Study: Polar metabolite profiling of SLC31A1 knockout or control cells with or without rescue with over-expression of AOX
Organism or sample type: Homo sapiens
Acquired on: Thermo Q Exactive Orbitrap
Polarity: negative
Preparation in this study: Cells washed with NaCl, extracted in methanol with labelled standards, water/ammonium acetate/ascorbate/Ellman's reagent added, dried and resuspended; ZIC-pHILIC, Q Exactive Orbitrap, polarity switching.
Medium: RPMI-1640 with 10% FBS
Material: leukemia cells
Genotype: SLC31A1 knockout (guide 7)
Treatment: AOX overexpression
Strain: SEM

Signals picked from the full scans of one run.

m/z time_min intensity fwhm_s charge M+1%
120.999 2.62 1.5e7 68 - -
148.994 2.64 5.7e7 79 - -
147.020 2.64 3.3e6 76 - -
150.990 2.64 2.7e6 73 - -
94.981 2.69 3.3e6 9 - -
222.982 2.74 1.4e7 62 1 9
149.998 2.74 4.1e6 77 - -
100.040 2.77 2.1e6 30 - -
410.961 2.87 7.3e6 18 1 15
381.970 2.87 2.7e6 27 1 15
646.989 2.87 2.4e6 21 - -
256.047 2.88 3.4e6 30 1 13
422.997 2.91 1.3e7 26 1 19
379.007 2.91 1.3e7 27 1 17
226.018 2.91 4.4e6 27 1 11
319.970 2.91 2.0e6 18 - -
161.990 2.91 2.1e6 76 - -
126.968 2.91 2.1e6 7 - -
170.010 2.96 3.4e6 19 - -
126.968 3.01 6.2e6 6 - -
138.020 3.01 2.6e6 12 - -
178.992 3.04 6.4e7 79 1 8
193.008 3.04 1.7e7 179 - -
458.910 3.04 1.7e7 25 1 18
365.976 3.04 7.2e6 28 1 15
122.991 3.04 7.2e6 7 - -
164.989 3.04 4.2e6 109 1 9
124.994 3.04 2.2e6 7 - -
110.991 3.06 3.3e6 9 - -
122.007 3.06 3.0e6 50 - -
150.002 3.11 5.3e6 77 - -
94.981 3.11 3.6e6 46 - -
338.958 3.14 7.3e6 30 - -
426.938 3.16 1.4e8 31 1 17
292.965 3.16 9.1e6 46 - -
126.968 3.16 1.1e7 7 - -
156.959 3.16 2.6e6 48 - -
142.963 3.19 1.8e6 45 - -
382.948 3.20 2.7e6 41 - -
122.991 3.21 1.2e7 10 - -
185.965 3.23 3.8e6 47 - -
129.019 3.26 1.3e7 6 - -
228.951 3.26 8.5e6 46 - -
186.957 3.26 5.6e6 51 - -
154.963 3.28 2.7e7 59 - -
126.968 3.28 1.1e7 43 - -
153.993 3.28 4.7e6 16 - -
111.009 3.28 2.7e6 13 - -
184.961 3.31 6.1e7 54 - -
129.019 3.31 1.8e7 9 - -
124.994 3.31 5.9e6 13 - -
289.954 3.31 2.5e6 48 - -
155.967 3.31 1.8e6 53 - -
101.024 3.33 2.1e6 12 - -
153.993 3.36 5.8e6 4 1 17
99.009 3.36 2.0e6 16 - -
122.991 3.38 2.6e7 10 - -
822.914 3.38 5.2e6 21 - -
618.958 3.38 2.0e6 6 - -
394.897 3.47 1.8e6 7 - -
153.993 3.48 6.7e6 9 - -
394.993 3.50 6.8e6 16 - -
394.987 3.50 4.0e6 9 - -
257.993 3.53 7.3e6 9 - -
258.000 3.53 3.9e6 12 - -
106.996 3.53 3.9e6 12 - -
122.991 3.58 4.2e7 13 - -
153.993 3.58 7.5e6 4 - -
175.486 3.58 2.2e6 12 - -
234.970 3.60 1.9e6 6 - -
258.018 3.62 2.1e6 16 - -
153.067 3.62 2.8e6 25 - -
394.897 3.67 2.7e6 6 - -
110.991 3.67 2.6e7 22 - -
153.993 3.67 8.5e6 6 - -
394.759 3.67 2.8e6 11 - -
197.481 3.67 2.7e6 12 - -
259.970 3.67 2.6e6 19 - -
306.971 3.67 2.0e6 10 - -
184.023 3.67 1.8e6 21 - -
123.056 3.70 3.7e6 41 - -
262.984 3.70 2.0e6 15 - -
261.974 3.72 2.5e6 10 - -
257.970 3.77 1.1e7 12 - -
153.993 3.77 7.8e6 9 - -
257.873 3.77 5.2e6 21 - -
138.968 3.77 2.0e6 7 - -
153.992 3.80 8.1e6 6 - -
201.002 3.80 2.1e6 22 - -
306.957 3.82 1.8e6 32 - -
306.967 3.82 3.1e6 22 - -
394.749 3.82 2.1e6 6 - -
194.011 3.82 1.9e6 21 - -
94.981 3.82 1.7e6 13 - -
106.996 3.85 4.4e6 6 - -
94.996 3.85 3.6e6 28 - -
395.174 3.85 3.1e6 6 - -
205.974 3.85 2.0e6 41 - -
307.003 3.87 2.9e6 9 - -
87.996 3.87 2.4e6 16 - -
398.961 3.91 3.6e6 9 - -
153.992 3.92 8.2e6 4 - -
189.992 3.92 2.2e6 23 - -
352.981 3.92 2.0e6 41 - -
262.983 3.94 2.3e6 6 - -
153.993 3.94 1.0e7 10 - -
185.969 3.94 4.6e6 115 - -
258.018 3.96 3.1e6 19 - -
111.994 3.97 2.1e6 35 - -
138.968 3.97 2.1e6 13 - -
122.991 3.99 5.8e7 9 - -
257.993 3.99 1.4e7 6 - -
135.986 3.99 7.2e6 109 - -
138.991 3.99 2.4e6 15 - -
168.984 4.02 5.9e6 112 - -
394.931 4.02 4.3e6 12 - -
394.757 4.02 3.4e6 5 - -
261.974 4.02 3.2e6 10 - -
307.003 4.02 3.1e6 15 - -
153.988 4.02 2.7e6 31 - -
258.098 4.02 2.3e6 8 - -
234.985 4.02 1.8e6 16 - -
106.996 4.04 5.5e6 12 - -
262.988 4.04 2.6e6 25 - -
87.997 4.04 2.6e6 10 - -
156.001 4.04 2.2e6 10 - -
257.938 4.04 2.1e6 16 - -
395.171 4.07 2.8e6 11 - -
154.995 4.07 2.1e6 12 - -
398.959 4.08 4.9e6 22 - -
394.883 4.08 1.9e6 9 - -
307.015 4.08 1.8e6 41 - -
110.991 4.09 3.4e7 29 - -
257.996 4.09 1.8e7 71 - -
258.977 4.09 8.2e6 7 - -
258.090 4.09 6.1e6 11 - -
229.016 4.09 2.3e6 4 - -
197.481 4.09 1.9e6 9 - -
394.993 4.11 1.2e7 29 - -
257.874 4.11 6.3e6 20 - -
307.004 4.11 3.9e6 6 - -
134.007 4.11 3.3e6 81 - -
108.004 4.11 1.9e6 9 - -
173.007 4.11 1.8e6 13 - -
174.002 4.14 3.5e6 69 - -
262.984 4.14 2.8e6 9 - -
822.914 4.14 2.2e6 7 - -
153.067 4.14 1.9e6 6 - -
258.004 4.16 5.9e6 40 - -
107.991 4.16 7.3e6 118 - -
94.996 4.16 4.7e6 22 - -
174.984 4.19 1.9e7 99 - -
138.988 4.19 6.6e6 12 - -
306.967 4.19 5.5e6 18 - -
395.176 4.19 3.5e6 5 - -
129.019 4.19 2.4e6 35 - -
197.977 4.19 2.4e6 21 - -
234.970 4.19 1.7e6 26 - -
274.980 4.21 9.2e6 88 - -
140.982 4.21 1.8e7 54 - -
258.093 4.21 6.8e6 6 - -
177.979 4.21 3.4e6 78 - -
257.867 4.21 3.3e6 3 - -
202.987 4.21 2.7e6 34 - -
258.026 4.21 2.4e6 15 - -
261.974 4.24 3.3e6 6 - -
139.985 4.24 3.3e6 94 - -
153.993 4.26 1.2e7 7 - -
228.979 4.26 7.9e6 84 - -
212.984 4.26 6.8e6 93 - -
395.000 4.26 4.7e6 13 - -
87.997 4.26 3.4e6 9 - -
275.980 4.29 5.3e7 102 - -
231.990 4.29 2.6e7 103 - -
151.981 4.29 7.1e6 51 - -
307.004 4.29 3.4e6 10 - -
258.097 4.29 3.3e6 6 - -
395.185 4.29 2.1e6 6 - -
286.971 4.29 1.8e6 9 - -
395.051 4.31 2.1e6 16 - -
230.990 4.31 4.0e7 97 - -
304.978 4.31 7.5e6 98 - -
258.090 4.31 5.3e6 4 - -
112.987 4.31 3.4e6 10 - -
138.991 4.31 2.7e6 10 - -
394.751 4.31 2.6e6 5 - -
154.996 4.31 2.3e6 13 - -
262.983 4.31 2.1e6 6 - -
194.011 4.31 1.7e6 9 - -
122.991 4.34 5.5e7 10 - -
139.989 4.34 2.6e7 103 - -
230.982 4.34 8.0e6 85 - -
394.987 4.34 7.1e6 12 - -
257.865 4.34 2.4e6 12 - -
201.002 4.34 2.0e6 25 - -
141.985 4.34 1.7e6 12 - -
232.974 4.36 1.8e7 100 - -
257.993 4.36 1.4e7 10 - -
153.992 4.36 1.1e7 15 - -
258.093 4.36 6.0e6 7 - -
